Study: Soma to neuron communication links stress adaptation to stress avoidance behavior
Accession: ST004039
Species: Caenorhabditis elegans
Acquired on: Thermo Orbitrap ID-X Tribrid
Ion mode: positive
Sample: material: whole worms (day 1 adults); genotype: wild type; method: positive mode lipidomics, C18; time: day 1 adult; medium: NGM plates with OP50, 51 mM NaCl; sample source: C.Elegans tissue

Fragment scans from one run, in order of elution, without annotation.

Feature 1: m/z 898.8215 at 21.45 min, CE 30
> 219.5150 = 421
> 456.1788 = 481
> 613.5160 = 999

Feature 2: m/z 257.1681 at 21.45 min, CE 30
> 58.9337 = 160
> 93.0110 = 155
> 257.1677 = 999

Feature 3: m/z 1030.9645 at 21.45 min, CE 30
> 133.1034 = 856
> 148.8707 = 894
> 152.0653 = 806
> 210.7768 = 853
> 265.7699 = 821
> 320.0505 = 999
> 361.7263 = 822
> 367.8331 = 813
> 386.6841 = 841
> 426.4873 = 978
> 432.8615 = 815
> 548.4592 = 812
> 580.1265 = 862
> 632.7084 = 992
> 637.5347 = 955
> 676.7546 = 840
> 734.6992 = 846
> 755.9226 = 856

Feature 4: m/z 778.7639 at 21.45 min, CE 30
> 85.7810 = 159
> 93.8808 = 162
> 95.2449 = 149
> 116.1433 = 999
> 132.5590 = 167
> 302.5355 = 196
> 778.7743 = 247

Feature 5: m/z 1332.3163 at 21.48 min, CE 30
> 147.1178 = 149
> 177.9754 = 96
> 356.3318 = 99
> 369.3517 = 999
> 915.2570 = 106
> 1010.8849 = 99

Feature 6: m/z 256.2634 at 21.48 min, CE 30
> 54.9438 = 69
> 117.9840 = 74
> 141.0057 = 73
> 194.0092 = 86
> 204.8698 = 71
> 256.2631 = 999

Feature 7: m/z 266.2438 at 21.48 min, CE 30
> 102.1274 = 999

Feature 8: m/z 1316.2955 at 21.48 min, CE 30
> 329.8221 = 710
> 369.3500 = 999
> 738.9272 = 757

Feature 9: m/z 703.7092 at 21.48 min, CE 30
> 89.0596 = 999
> 133.0867 = 372
> 315.0583 = 259
> 600.7914 = 267

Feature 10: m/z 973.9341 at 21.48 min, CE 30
> 102.1275 = 999
> 103.1313 = 133
> 286.2168 = 72
> 324.3235 = 84
> 568.1918 = 82
> 744.8545 = 79

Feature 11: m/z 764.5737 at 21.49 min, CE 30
> 102.1274 = 999

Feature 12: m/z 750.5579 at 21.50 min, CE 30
> 88.1119 = 999

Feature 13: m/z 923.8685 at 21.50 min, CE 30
> 97.1011 = 734
> 605.5492 = 999
> 609.5482 = 524
> 633.5856 = 592
> 655.5588 = 812
> 672.8558 = 511

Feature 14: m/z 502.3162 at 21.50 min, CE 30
> 53.6862 = 94
> 55.3262 = 112
> 63.9552 = 90
> 88.1118 = 999
> 102.1277 = 253
> 114.5593 = 106
> 266.4047 = 102
> 275.6548 = 107

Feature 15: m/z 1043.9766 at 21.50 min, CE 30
> 126.1492 = 999
> 278.2829 = 624
> 288.9094 = 665
> 807.5600 = 757
> 885.0349 = 735

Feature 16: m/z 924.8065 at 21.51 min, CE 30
> 438.0891 = 76
> 639.5304 = 105
> 924.8054 = 999

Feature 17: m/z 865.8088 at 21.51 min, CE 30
> 95.0852 = 577
> 106.1354 = 400
> 109.1010 = 413
> 347.3806 = 411
> 565.5227 = 928
> 577.5217 = 459
> 578.5207 = 999
> 579.5347 = 931
> 593.5474 = 526
> 827.5768 = 396

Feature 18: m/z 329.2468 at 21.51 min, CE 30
> 88.1120 = 280
> 102.1273 = 999
> 149.9629 = 166
> 293.0875 = 177

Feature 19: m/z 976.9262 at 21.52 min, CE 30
> 102.1274 = 999

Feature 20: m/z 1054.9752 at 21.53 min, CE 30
> 260.9724 = 759
> 273.9816 = 842
> 288.6924 = 729
> 490.5289 = 840
> 1012.7487 = 999

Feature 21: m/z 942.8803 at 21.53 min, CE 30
> 109.1014 = 999
> 116.8616 = 713
> 260.1448 = 673

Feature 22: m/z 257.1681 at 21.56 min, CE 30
> 52.9380 = 95
> 175.0906 = 106
> 178.8244 = 84
> 202.1707 = 84
> 203.0725 = 91
> 252.9016 = 82
> 257.1677 = 999

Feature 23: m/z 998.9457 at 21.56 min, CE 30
> 109.1017 = 562
> 123.1168 = 643
> 133.1016 = 616
> 379.6715 = 475
> 434.6951 = 439
> 673.6177 = 999
> 676.6418 = 579
> 685.6014 = 780
> 699.6374 = 611
> 797.6902 = 535

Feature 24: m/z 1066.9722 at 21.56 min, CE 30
> 161.0411 = 859
> 260.9349 = 952
> 308.0106 = 999
> 355.0332 = 983

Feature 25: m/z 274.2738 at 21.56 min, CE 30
> 53.9577 = 146
> 58.0240 = 120
> 240.1246 = 126
> 274.2739 = 999

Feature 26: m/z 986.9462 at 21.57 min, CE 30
> 109.1007 = 517
> 121.1016 = 309
> 164.1720 = 212
> 287.2379 = 244
> 486.3538 = 235
> 631.5671 = 438
> 642.5565 = 474
> 659.5944 = 932
> 662.6136 = 531
> 663.6284 = 373
> 672.6046 = 355
> 673.6049 = 612
> 687.6284 = 999
> 708.0924 = 291

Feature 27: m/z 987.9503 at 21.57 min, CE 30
> 328.1808 = 636
> 409.8441 = 612
> 604.5366 = 717
> 660.6003 = 783
> 688.6325 = 999
> 752.8219 = 558

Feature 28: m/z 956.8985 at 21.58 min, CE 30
> 293.8602 = 957
> 297.6868 = 827
> 307.8149 = 837
> 638.2975 = 999

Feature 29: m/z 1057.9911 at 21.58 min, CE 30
> 214.1972 = 999
> 271.4887 = 959

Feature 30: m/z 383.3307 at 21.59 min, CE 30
> 88.1122 = 231
> 171.0712 = 187
> 194.7671 = 156
> 203.9838 = 194
> 230.7854 = 156
> 237.0856 = 174
> 244.0446 = 166
> 383.3322 = 999

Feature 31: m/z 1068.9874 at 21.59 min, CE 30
> 149.3847 = 983
> 183.4292 = 983
> 278.9485 = 999

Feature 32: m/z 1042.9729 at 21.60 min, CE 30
> 119.4899 = 999
> 151.8857 = 923

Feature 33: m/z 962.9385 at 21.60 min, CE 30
> 102.1273 = 999
> 103.1310 = 196
> 109.1017 = 245
> 200.8175 = 139
> 604.5447 = 212
> 619.5581 = 152
> 648.5911 = 282
> 662.6184 = 520
> 663.6250 = 522

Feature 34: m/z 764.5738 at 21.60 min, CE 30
> 102.1275 = 999

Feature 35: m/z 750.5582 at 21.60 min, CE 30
> 88.1119 = 999

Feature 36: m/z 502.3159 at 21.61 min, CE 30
> 88.1119 = 999
> 102.1274 = 185
> 108.4356 = 116
> 151.1604 = 108
> 460.6327 = 97

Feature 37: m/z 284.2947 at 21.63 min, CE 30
> 54.6426 = 101
> 59.8604 = 107
> 79.9280 = 116
> 81.0339 = 100
> 105.4049 = 99
> 110.2733 = 101
> 130.8009 = 108
> 225.6702 = 110
> 284.2945 = 999

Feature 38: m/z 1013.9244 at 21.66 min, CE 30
> 126.1519 = 814
> 164.9453 = 675
> 714.6447 = 864
> 716.6584 = 999

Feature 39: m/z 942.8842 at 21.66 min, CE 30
> 112.0094 = 422
> 172.2385 = 448
> 229.5294 = 431
> 617.5790 = 999
> 629.5756 = 576

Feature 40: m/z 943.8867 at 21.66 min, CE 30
> 109.1013 = 484
> 123.1169 = 512
> 618.5952 = 471
> 629.5845 = 460
> 631.5619 = 999

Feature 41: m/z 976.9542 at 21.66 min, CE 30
> 102.1279 = 999
> 109.1011 = 228
> 604.5346 = 312
> 618.5607 = 233

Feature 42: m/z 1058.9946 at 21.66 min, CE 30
> 215.2106 = 864
> 295.9639 = 999
> 296.9926 = 904
> 569.5590 = 899
> 777.8349 = 987

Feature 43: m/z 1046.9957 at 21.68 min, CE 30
> 186.2228 = 798
> 352.2061 = 915
> 820.1362 = 881
> 866.2228 = 998
> 1039.9879 = 999

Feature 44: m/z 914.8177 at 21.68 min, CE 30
> 527.4080 = 517
> 615.5400 = 999
> 617.5580 = 530
> 914.8083 = 607

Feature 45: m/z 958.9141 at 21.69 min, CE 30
> 209.1320 = 229
> 612.6544 = 213
> 631.5720 = 472
> 645.5818 = 999
> 661.6126 = 269
> 714.4767 = 247

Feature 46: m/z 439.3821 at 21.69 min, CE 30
> 55.9494 = 579
> 88.1123 = 648
> 89.0599 = 999
> 95.9249 = 546
> 133.0852 = 973

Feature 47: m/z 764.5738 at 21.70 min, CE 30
> 102.1275 = 999

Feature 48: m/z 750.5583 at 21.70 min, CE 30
> 88.1119 = 999

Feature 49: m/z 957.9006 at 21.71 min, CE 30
> 205.4847 = 782
> 645.5856 = 999

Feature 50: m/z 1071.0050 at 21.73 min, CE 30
> 190.1106 = 877
> 424.5311 = 870
> 760.0495 = 999
> 844.2996 = 998

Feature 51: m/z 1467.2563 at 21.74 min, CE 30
> 154.4113 = 605
> 267.4355 = 647
> 508.8118 = 600
> 575.5027 = 999
> 1293.4598 = 712

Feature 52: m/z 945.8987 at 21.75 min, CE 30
> 153.0762 = 410
> 171.8629 = 427
> 245.9570 = 449
> 375.7321 = 385
> 603.5411 = 516
> 631.5662 = 850
> 632.5750 = 826
> 633.5786 = 999
> 647.5905 = 500
> 650.6097 = 405
> 661.6067 = 631
> 666.6753 = 441

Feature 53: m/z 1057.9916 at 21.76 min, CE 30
> 139.2251 = 999
> 140.5800 = 823
> 256.5421 = 775
> 293.1393 = 819
> 630.6058 = 849
> 1026.6790 = 993

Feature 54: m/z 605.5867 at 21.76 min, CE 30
> 71.0856 = 999
> 85.1012 = 964
> 97.1024 = 351

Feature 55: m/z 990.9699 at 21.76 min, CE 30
> 253.1716 = 220
> 405.8633 = 252
> 604.5389 = 348
> 633.5767 = 271
> 690.6480 = 526
> 691.6511 = 999

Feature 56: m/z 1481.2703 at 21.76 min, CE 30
> 438.8151 = 379
> 575.4975 = 588
> 589.5222 = 999
> 603.5331 = 615
> 617.5576 = 524
> 957.5424 = 406
> 1181.9880 = 457
> 1292.5677 = 447

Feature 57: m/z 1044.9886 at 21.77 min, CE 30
> 128.2027 = 829
> 265.3869 = 999
> 570.5746 = 841

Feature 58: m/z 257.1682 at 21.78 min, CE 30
> 175.0894 = 105
> 257.1685 = 999

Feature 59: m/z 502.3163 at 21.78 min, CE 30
> 73.9959 = 136
> 88.1119 = 999
> 102.1274 = 170
> 430.3700 = 117

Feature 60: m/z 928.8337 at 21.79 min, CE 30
> 128.0796 = 568
> 183.9059 = 592
> 603.7581 = 550
> 928.8417 = 999
